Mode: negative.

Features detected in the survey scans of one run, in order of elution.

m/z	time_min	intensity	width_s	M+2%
178.862	13.03	6.1e0	5	-
200.852	13.04	8.0e0	4	-
161.866	13.05	1.5e1	3	-
293.185	13.05	9.1e0	3	-
102.944	13.06	2.0e1	4	-
160.840	13.06	1.7e1	13	-
197.805	13.07	2.6e1	17	-
114.933	13.08	1.7e1	4	-
113.928	13.08	9.1e0	5	-
112.985	13.09	9.5e0	5	-
312.161	13.09	8.9e0	3	-
126.927	13.09	4.1e0	4	-
168.834	13.10	2.8e1	12	-
117.928	13.10	2.7e1	9	-
118.905	13.10	1.1e1	8	-
123.897	13.10	8.1e0	5	-
161.857	13.11	1.1e1	6	-
183.013	13.12	1.0e1	12	-
129.927	13.12	4.1e0	6	-
125.869	13.12	1.6e1	7	-
406.277	13.12	8.5e0	5	-
405.263	13.14	3.5e1	20	-
174.819	13.14	1.2e1	5	-
162.838	13.15	1.6e1	8	-
144.919	13.17	1.2e1	7	-
134.893	13.17	3.6e1	6	-
112.982	13.17	9.1e0	8	-
173.862	13.17	8.9e0	3	-
180.851	13.17	8.1e0	5	-
101.933	13.17	7.1e0	4	-
199.806	13.18	1.6e1	6	-
518.946	13.18	7.1e0	5	-
325.176	13.19	2.3e1	5	-
125.929	13.20	1.6e1	9	-
135.891	13.20	6.6e0	4	-
114.932	13.22	1.2e1	3	-
312.164	13.22	9.1e0	6	-
208.816	13.22	8.1e0	6	-
195.808	13.23	1.7e1	7	-
128.929	13.23	4.1e0	5	-
486.277	13.24	2.5e1	13	-
309.171	13.24	1.7e1	12	-
136.889	13.24	1.6e1	3	-
162.839	13.25	1.9e1	7	-
102.944	13.25	1.8e1	2	-
158.936	13.28	3.0e0	5	-
137.007	13.28	3.2e1	15	-
183.013	13.28	8.1e0	4	-
172.831	13.29	3.4e1	11	-
311.163	13.29	2.7e1	6	-
153.864	13.29	6.1e0	8	-
170.833	13.30	4.1e1	21	-
117.926	13.30	3.8e1	23	-
125.925	13.30	1.7e1	7	-
171.879	13.30	5.1e0	4	-
157.858	13.30	3.0e0	6	-
160.843	13.31	1.9e1	8	-
174.862	13.31	1.1e1	4	-
201.854	13.31	5.1e0	4	-
144.923	13.32	1.1e1	2	-
117.925	13.34	2.7e1	5	-
146.936	13.34	7.1e0	6	-
312.177	13.34	5.1e0	3	-
134.891	13.34	3.4e1	4	-
199.847	13.34	2.2e1	6	-
381.231	13.34	3.7e0	4	-
165.858	13.35	4.1e0	5	-
144.919	13.36	1.2e1	4	-
159.873	13.36	1.0e1	6	-
161.867	13.36	1.0e1	4	-
172.866	13.37	1.1e1	4	-
178.972	13.38	5.1e0	4	-
494.095	13.39	4.1e0	10	-
119.002	13.39	3.6e0	7	-
195.807	13.39	1.4e1	5	-
206.823	13.39	6.1e0	3	-
114.935	13.40	2.2e1	4	-
425.255	13.40	4.1e0	4	-
168.832	13.41	2.9e1	3	-
135.894	13.41	7.1e0	4	-
112.983	13.42	1.4e1	3	-
216.858	13.42	1.0e1	6	-
274.803	13.42	5.1e0	3	-
102.942	13.43	1.3e1	10	-
293.172	13.43	9.1e0	5	-
168.836	13.44	2.7e1	2	-
199.854	13.44	1.3e1	7	-
199.802	13.45	6.6e0	5	-
141.864	13.45	4.1e0	5	-
163.859	13.45	9.1e0	8	-
178.859	13.45	6.1e0	5	-
198.873	13.46	3.6e0	5	-
309.168	13.47	8.1e0	3	-
168.841	13.49	2.4e1	4	-
128.925	13.50	8.1e0	12	-
306.759	13.50	6.3e0	4	-
207.831	13.50	5.1e0	4	-
339.206	13.51	1.0e1	7	-
125.928	13.52	2.0e1	13	-
270.865	13.53	7.1e0	5	-
201.856	13.54	7.7e0	3	-
199.848	13.56	2.4e1	5	-
126.929	13.56	4.1e0	3	-
297.040	13.56	9.1e0	5	-
127.869	13.56	8.1e0	7	-
313.162	13.56	6.1e0	4	-
118.993	13.56	5.2e0	3	-
136.890	13.57	2.1e1	6	-
174.825	13.57	1.4e1	8	-
183.854	13.57	8.1e0	3	-
325.180	13.58	1.5e1	4	-
405.265	13.59	3.1e1	9	-
344.861	13.60	6.1e0	3	-
197.809	13.61	2.5e1	8	-
496.721	13.61	5.1e0	3	-
144.920	13.61	1.2e1	8	-
172.829	13.63	3.0e1	9	-
137.007	13.64	2.6e1	22	-
168.835	13.64	2.2e1	7	-
174.862	13.64	1.7e1	4	-
134.891	13.65	3.6e1	7	-
216.850	13.65	1.6e1	6	-
199.850	13.66	2.1e1	4	-
178.866	13.66	6.7e0	5	-
120.899	13.66	6.1e0	5	-
241.792	13.68	4.3e0	4	-
197.806	13.69	1.8e1	4	-
308.740	13.69	6.1e0	5	-
101.932	13.70	1.6e1	3	-
118.924	13.70	1.4e1	3	-
162.834	13.70	9.1e0	4	-
174.862	13.72	1.9e1	5	-
112.979	13.72	1.1e1	4	-
925.229	13.72	1.0e1	4	-
206.970	13.72	7.1e0	5	-
273.788	13.72	3.0e0	5	-
168.834	13.73	2.5e1	4	-
102.939	13.73	1.5e1	7	-
208.816	13.75	1.1e1	4	-
195.811	13.76	1.1e1	5	-
128.929	13.76	6.1e0	3	-
308.746	13.76	5.1e0	4	-
353.195	13.77	2.1e1	8	-
125.871	13.78	1.0e1	10	-
162.979	13.79	6.1e0	6	-
161.864	13.80	1.0e1	5	-
311.167	13.82	1.4e1	5	-
681.453	13.83	9.1e0	5	-
894.418	13.83	4.1e0	6	-
216.859	13.84	1.7e1	4	-
465.313	13.84	6.1e0	4	-
168.836	13.85	3.1e1	11	-
215.846	13.85	3.0e0	3	-
114.936	13.86	1.8e1	2	-
112.982	13.86	1.2e1	4	-
163.865	13.86	9.1e0	4	-
405.263	13.87	3.2e1	4	-
101.929	13.88	1.3e1	3	-
713.181	13.88	9.1e0	4	-
102.935	13.89	1.2e1	3	-
197.854	13.89	1.2e1	5	-
234.816	13.89	1.1e1	4	-
118.992	13.89	6.1e0	5	-
325.182	13.90	2.6e1	4	-
125.872	13.90	7.1e0	4	-
210.819	13.94	7.1e0	5	-
113.926	13.94	1.2e1	7	-
713.156	13.95	9.1e0	2	-
120.905	13.96	4.1e0	5	-
114.937	13.97	1.5e1	4	-
112.985	13.97	9.1e0	2	-
104.929	13.97	5.1e0	4	-
405.262	13.98	3.1e1	3	-
161.867	13.98	1.2e1	8	-
165.037	14.00	2.0e1	2	-
597.984	14.00	1.1e1	4	-
311.161	14.00	6.8e0	4	-
144.917	14.01	1.4e1	3	-
293.171	14.01	1.4e1	6	-
174.824	14.01	1.2e1	4	-
290.777	14.01	8.1e0	5	-
142.944	14.02	2.1e0	3	-
200.853	14.03	1.7e1	3	-
561.049	14.03	6.1e0	5	-
325.181	14.04	3.1e1	11	-
137.007	14.04	2.4e1	32	-
165.033	14.05	1.6e1	3	-
141.922	14.05	4.1e0	5	-
485.282	14.05	2.4e1	6	-
306.738	14.05	5.1e0	5	-
197.815	14.06	1.0e1	5	-
308.746	14.06	7.1e0	3	-
344.858	14.06	6.1e0	3	-
654.518	14.07	3.0e0	3	-
561.036	14.08	1.7e1	6	-
135.894	14.08	7.1e0	6	-
153.873	14.08	5.6e0	5	-
485.282	14.09	2.4e1	6	-
532.038	14.09	1.2e1	4	-
405.269	14.11	2.9e1	5	-
